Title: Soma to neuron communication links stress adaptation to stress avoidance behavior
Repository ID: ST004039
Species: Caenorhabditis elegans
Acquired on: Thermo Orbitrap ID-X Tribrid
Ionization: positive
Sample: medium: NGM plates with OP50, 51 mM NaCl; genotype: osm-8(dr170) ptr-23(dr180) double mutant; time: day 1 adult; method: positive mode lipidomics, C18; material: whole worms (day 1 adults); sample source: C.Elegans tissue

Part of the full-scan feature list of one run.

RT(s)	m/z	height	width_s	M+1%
776	404.264	3.4e5	33	26
776	1034.798	3.2e5	9	73
776	392.264	2.9e5	29	-
776	306.191	2.7e5	30	-
776	302.196	2.6e5	38	-
776	464.285	2.6e5	29	23
776	432.296	2.3e5	37	24
776	462.306	2.1e5	29	-
776	434.275	2.1e5	35	-
776	422.275	1.9e5	24	-
776	478.301	1.9e5	27	-
776	462.270	1.8e5	35	-
776	478.389	1.7e5	29	29
776	325.201	1.7e5	49	-
776	358.222	1.6e5	43	-
778	754.538	1.5e6	9	47
778	413.266	3.3e5	26	31
778	774.682	2.6e5	8	48
778	360.238	2.5e5	33	-
778	446.275	2.1e5	35	-
778	750.543	1.8e5	8	45
779	738.543	3.6e5	9	49
779	762.545	2.2e5	9	61
779	782.604	1.8e5	9	-
781	803.592	2.5e5	12	53
782	798.638	3.8e5	5	-
782	726.505	2.4e5	8	45
782	885.705	1.7e5	11	-
784	818.638	8.8e5	9	53
786	782.567	1.2e6	17	45
786	1464.099	3.7e5	9	96
786	798.561	2.6e5	14	40
787	1490.115	1.1e6	9	99
787	682.540	7.6e5	17	49
787	1434.053	2.4e5	8	122
789	786.638	7.4e5	12	-
789	1460.068	2.9e5	8	127
790	822.601	1.4e6	12	55
790	786.552	9.0e5	14	52
790	777.565	2.7e5	9	61
790	786.675	2.5e5	12	44
792	794.590	1.7e6	9	48
792	605.550	2.8e5	9	37
792	787.542	1.7e5	14	-
792	903.714	1.7e5	18	66
792	809.083	1.7e5	12	-
793	797.590	4.3e5	12	107
793	787.642	3.2e5	14	-
793	873.706	3.0e5	18	61
793	1190.388	2.9e5	8	103
793	887.719	2.4e5	14	41
793	824.559	2.0e5	17	56
793	786.525	2.0e5	11	-
798	768.553	2.2e5	12	44
801	1472.068	2.1e5	6	67
801	786.538	2.0e5	11	-
801	764.521	1.9e5	9	36
802	726.543	7.7e5	11	48
802	692.522	6.1e5	9	41
802	820.621	1.6e5	9	59
805	793.643	1.1e6	9	51
805	388.233	2.0e5	34	-
805	594.509	1.7e5	11	41
807	362.217	7.9e5	56	-
807	390.249	4.5e5	27	-
807	350.217	4.4e5	27	13
807	413.266	4.2e5	26	26
807	332.207	3.0e5	41	-
807	306.191	2.8e5	53	-
807	464.285	2.7e5	27	22
807	462.306	2.5e5	33	-
807	388.269	2.3e5	53	-
807	446.311	1.7e5	29	-
807	432.259	1.7e5	55	-
807	386.254	1.7e5	40	-
808	836.616	1.7e6	11	51
808	436.342	1.0e6	35	28
808	764.559	6.9e5	9	51
808	318.191	6.3e5	61	-
808	406.244	5.2e5	37	20
808	364.233	5.0e5	35	-
808	346.222	4.9e5	37	-
808	420.259	4.1e5	49	25
808	408.259	3.8e5	23	22
808	404.264	3.6e5	40	27
808	448.290	3.6e5	37	-
808	334.222	3.5e5	30	14
808	833.639	2.8e5	8	56
808	352.233	2.7e5	26	-
808	360.238	2.7e5	41	-
808	316.212	2.5e5	90	-
808	320.207	2.5e5	55	-
808	374.254	2.4e5	30	-
808	402.249	2.2e5	55	-
808	446.275	2.2e5	30	-
808	300.181	2.2e5	40	-
808	478.301	2.1e5	30	-
808	418.280	2.1e5	38	-
808	462.270	2.0e5	32	-
808	406.280	2.0e5	41	-
808	460.290	2.0e5	35	-
808	404.228	2.0e5	52	-
808	344.207	1.9e5	58	-
808	802.535	1.9e5	8	59
808	330.228	1.8e5	37	-
808	748.586	1.8e5	11	43
808	294.191	1.6e5	24	-
810	788.580	3.4e5	11	55
810	392.264	2.9e5	27	-
810	805.607	2.8e5	11	59
810	302.196	2.7e5	53	-
810	816.588	2.6e5	11	43
810	432.295	2.3e5	41	25
810	1034.798	2.3e5	9	66
810	348.202	2.2e5	56	-
810	422.275	2.2e5	20	-
810	290.196	1.9e5	32	-
810	810.561	1.6e5	8	-
811	832.582	4.4e5	9	46
811	632.525	2.7e5	26	48
811	348.238	2.5e5	30	-
813	784.585	7.1e5	9	49
813	746.570	4.4e5	18	49
813	436.254	2.5e5	58	-
813	700.528	2.4e5	9	45
813	868.654	2.3e5	11	53
813	434.275	2.2e5	50	-
813	378.249	1.7e5	37	-
813	858.634	1.7e5	6	-
814	738.543	2.8e5	9	49
814	418.244	2.5e5	55	-
814	658.520	2.3e5	6	58
814	478.389	2.1e5	33	-
814	676.528	2.0e5	8	-
814	360.202	1.7e5	87	-
814	700.567	1.6e5	8	-
816	476.285	2.0e5	50	-
816	778.535	1.9e5	9	62
818	790.535	2.7e5	11	48
818	460.363	1.8e5	64	-
818	570.546	1.6e5	8	-
819	821.603	4.0e5	9	-
819	794.569	3.8e5	12	43
819	818.638	2.4e5	11	-
819	830.638	2.1e5	9	50
819	682.540	2.1e5	11	51
821	834.598	1.2e6	9	60
821	870.669	7.8e5	11	57
821	658.540	5.8e5	9	53
821	778.596	4.9e5	9	41
821	829.606	1.6e5	9	-
822	649.480	3.9e5	9	39
822	672.556	3.3e5	9	50
822	808.620	2.9e5	11	50
822	568.530	1.8e5	6	-
824	550.628	6.5e5	12	45
824	764.559	3.8e5	9	49
825	846.598	1.8e6	11	57
825	728.559	1.0e6	11	49
825	776.558	3.2e5	9	49
825	824.564	3.0e5	11	49
825	824.657	2.5e5	8	-
827	882.669	1.9e6	9	56
827	911.721	1.6e5	9	79
828	772.525	6.3e5	9	49
828	692.522	5.2e5	9	43
830	770.606	3.6e5	11	57
830	941.680	2.3e5	9	54
830	865.651	1.6e5	8	57
831	1468.074	6.2e5	6	84
831	664.528	1.7e5	9	44
831	1474.084	1.6e5	8	72
833	1494.088	3.2e5	6	104
834	780.553	1.5e6	9	49
836	1462.084	1.1e6	11	98
836	806.638	3.6e5	9	55
836	1436.069	3.1e5	12	89
836	740.520	2.9e5	18	41
837	1488.100	1.4e6	8	93
837	1492.132	6.6e5	9	108
837	766.535	5.3e5	14	51
837	774.563	2.5e5	9	47
839	832.653	1.9e6	9	55
839	745.622	1.4e6	11	55
840	796.582	1.4e6	11	52
840	794.605	4.7e5	9	46
840	702.543	2.9e5	9	49
842	729.425	4.0e5	17	60
843	483.477	5.2e5	8	37
843	465.466	1.6e5	8	-
845	786.638	4.7e5	8	35
845	405.445	1.9e5	8	-
846	798.093	3.0e5	6	-
846	824.557	1.8e5	8	-
848	887.720	1.7e5	9	-
849	420.223	1.6e5	5	-
851	795.588	8.2e5	12	-
851	1437.046	6.5e5	8	98
851	810.601	5.4e5	9	-
851	770.605	5.1e5	17	57
851	1476.066	3.0e5	9	-
851	786.536	3.0e5	15	-
852	607.390	1.1e6	8	-
852	740.559	7.8e5	8	-
852	758.568	7.0e5	8	-
852	607.376	6.9e5	8	-
852	663.406	6.5e5	9	-
852	608.525	5.6e5	9	45
852	490.292	4.2e5	6	-
852	1406.996	3.6e5	9	-
852	706.536	3.2e5	8	-
852	790.536	2.8e5	9	-
852	680.387	2.2e5	12	-
852	466.265	2.0e5	34	-
852	721.547	2.0e5	12	-
854	1325.899	1.9e6	8	94
854	1430.996	1.5e6	6	120
854	551.319	5.0e5	6	-
854	1344.036	5.0e5	8	-
854	793.564	4.8e5	12	74
854	778.590	4.5e5	9	-
854	694.495	2.7e5	11	-
854	1071.760	2.3e5	9	-
854	1070.757	2.1e5	11	-
856	1463.062	1.7e6	8	99
856	794.586	1.6e6	12	-
856	722.527	1.1e6	12	71
856	684.556	9.4e5	8	60
856	808.620	5.6e5	8	67
856	728.556	4.7e5	12	-
856	1380.985	2.9e5	11	116
856	730.538	2.7e5	12	-
856	701.409	2.3e5	12	-
857	758.610	6.4e5	14	65
857	741.577	2.0e5	11	-
859	748.585	1.3e6	9	57
859	797.614	6.1e5	8	-
859	802.596	2.6e5	9	60
860	1321.044	9.6e5	8	91
860	1349.075	6.1e5	6	71
860	497.529	5.0e5	9	50
860	1325.999	4.9e5	6	92
860	1304.018	4.8e5	8	83
860	644.619	3.4e5	8	46
860	656.582	2.5e5	8	-
860	627.592	2.3e5	8	-
862	760.585	4.1e5	20	-
862	1463.161	2.9e5	8	90
862	797.588	2.4e5	14	-
862	740.520	2.3e5	6	-
862	819.622	1.8e5	11	-
863	469.498	1.8e6	6	34
863	632.525	1.1e6	9	49
863	433.477	1.1e6	8	35
863	742.692	8.9e5	8	58
863	1304.117	8.2e5	6	89
863	1415.165	6.6e5	6	81
863	1441.181	6.3e5	6	118
863	1282.135	5.6e5	6	108
863	620.525	4.6e5	20	-
863	714.660	4.5e5	8	55
863	1328.197	4.0e5	6	-
863	679.527	2.7e5	8	-
863	451.487	2.4e5	8	-
863	1437.145	2.3e5	6	-
863	295.190	1.7e5	236	-
865	700.645	5.7e5	8	45
865	776.580	2.8e5	8	55
868	686.572	1.5e6	9	51
868	663.496	1.2e6	9	49
868	796.621	5.7e5	9	57
868	390.249	3.4e5	27	-
868	478.389	2.9e5	21	-
868	432.296	2.2e5	24	-
868	360.238	2.1e5	26	-
868	432.259	2.1e5	26	-
868	344.207	2.0e5	24	-
868	422.275	1.9e5	23	-
868	748.525	1.8e5	6	-
868	378.249	1.6e5	21	-
868	460.290	1.6e5	26	-
869	834.598	4.5e5	9	42
869	772.586	3.8e5	11	57
869	408.259	3.5e5	21	-
869	404.264	3.5e5	24	-
869	350.217	3.4e5	24	-
869	688.528	3.2e5	8	45
869	334.222	2.9e5	21	-
869	392.264	2.7e5	24	-
869	462.306	2.2e5	21	-
869	374.254	2.0e5	24	-
869	406.280	2.0e5	23	-
869	699.568	1.8e5	8	42
869	290.196	1.7e5	23	-
869	446.311	1.7e5	23	-
869	641.515	1.6e5	9	-
871	714.543	1.5e6	14	55
871	406.244	4.3e5	23	-
871	870.669	3.1e5	9	59
871	306.191	2.6e5	24	-
871	446.275	2.1e5	26	-
871	352.233	2.0e5	21	-
872	1488.099	7.3e5	8	103
872	766.536	6.6e5	9	54
872	850.632	4.9e5	11	57
872	740.559	3.2e5	12	-
872	756.554	3.2e5	8	38
872	464.285	2.5e5	23	-
872	304.175	2.2e5	312	-
872	283.154	1.8e5	233	-
874	728.559	8.2e5	9	51
874	794.606	6.8e5	9	58
874	392.228	3.5e5	26	22
874	764.556	2.4e5	8	-
874	348.202	2.3e5	24	-
874	1451.088	2.2e5	6	-
874	402.249	2.2e5	23	-
874	849.601	2.1e5	8	65
874	462.270	1.8e5	24	-
874	608.525	1.6e5	9	-
875	1476.101	6.4e5	8	86
875	376.233	3.5e5	24	-
875	290.160	3.1e5	239	-
875	450.270	1.7e5	23	-
875	778.615	1.7e5	11	-
875	1438.087	1.6e5	9	-
877	826.632	1.6e6	9	52
877	784.621	1.3e6	8	49
877	436.342	1.1e6	18	32
877	833.637	6.8e5	8	53
877	413.266	4.4e5	20	-
877	790.640	3.7e5	8	55
877	829.640	2.5e5	9	48
877	478.301	2.0e5	23	-
877	390.212	1.7e5	24	-
877	492.280	1.6e5	23	-
877	676.528	1.6e5	8	-
878	788.580	1.1e6	8	46
878	805.606	9.9e5	8	55
878	1464.101	8.3e5	8	88
878	754.535	5.4e5	8	40
878	339.289	4.7e5	11	25
878	364.233	4.4e5	21	-
878	538.313	4.1e5	9	33
878	810.562	2.9e5	8	59
878	520.302	2.5e5	8	37
878	434.275	2.4e5	23	-
878	820.655	1.7e5	8	-
880	772.621	1.8e6	8	46
880	746.606	2.9e5	9	53
880	825.621	2.7e5	8	-
880	784.584	1.9e5	11	51
880	808.621	1.9e5	8	-
881	646.540	5.5e5	8	45
881	696.649	2.5e5	8	56
881	1484.106	1.6e5	8	-
883	860.675	6.7e5	12	-
883	800.552	3.6e5	12	60
883	530.478	3.4e5	8	-
883	917.732	2.2e5	12	-
883	774.540	1.9e5	9	49
884	1211.914	5.2e5	9	30
884	801.659	5.0e5	9	-
884	887.721	4.7e5	12	54
884	901.736	2.6e5	12	68
884	596.525	2.3e5	15	33
884	1211.410	2.1e5	8	-
886	800.578	1.2e6	12	38
886	811.606	6.0e5	9	100
886	800.679	4.7e5	9	-
886	782.569	4.1e5	9	44
886	1212.415	2.7e5	9	-
886	800.693	2.4e5	9	36
886	800.539	1.9e5	9	-
887	838.572	2.6e5	12	-
887	798.600	2.0e5	6	39
889	796.582	5.6e5	14	48
889	832.654	5.3e5	14	48
889	684.556	3.7e5	15	53
889	823.101	1.7e5	11	-
891	690.543	9.2e5	8	42
891	742.574	3.5e5	9	63
891	838.631	2.9e5	9	-
892	686.629	1.3e6	8	39
892	497.456	1.3e6	8	35
892	511.508	1.1e6	6	31
892	542.514	8.7e5	6	33
892	663.553	6.4e5	6	45
892	514.483	6.4e5	8	32
892	699.625	5.3e5	6	-
892	519.438	2.9e5	6	-
892	641.572	2.1e5	8	-
892	584.561	2.0e5	6	-
892	684.613	1.6e5	6	-
894	762.567	1.2e6	8	57
894	770.606	9.1e5	9	45
894	512.503	2.1e5	15	-
894	738.541	1.8e5	8	-
895	764.558	1.6e6	8	55
895	1455.160	6.2e5	6	91
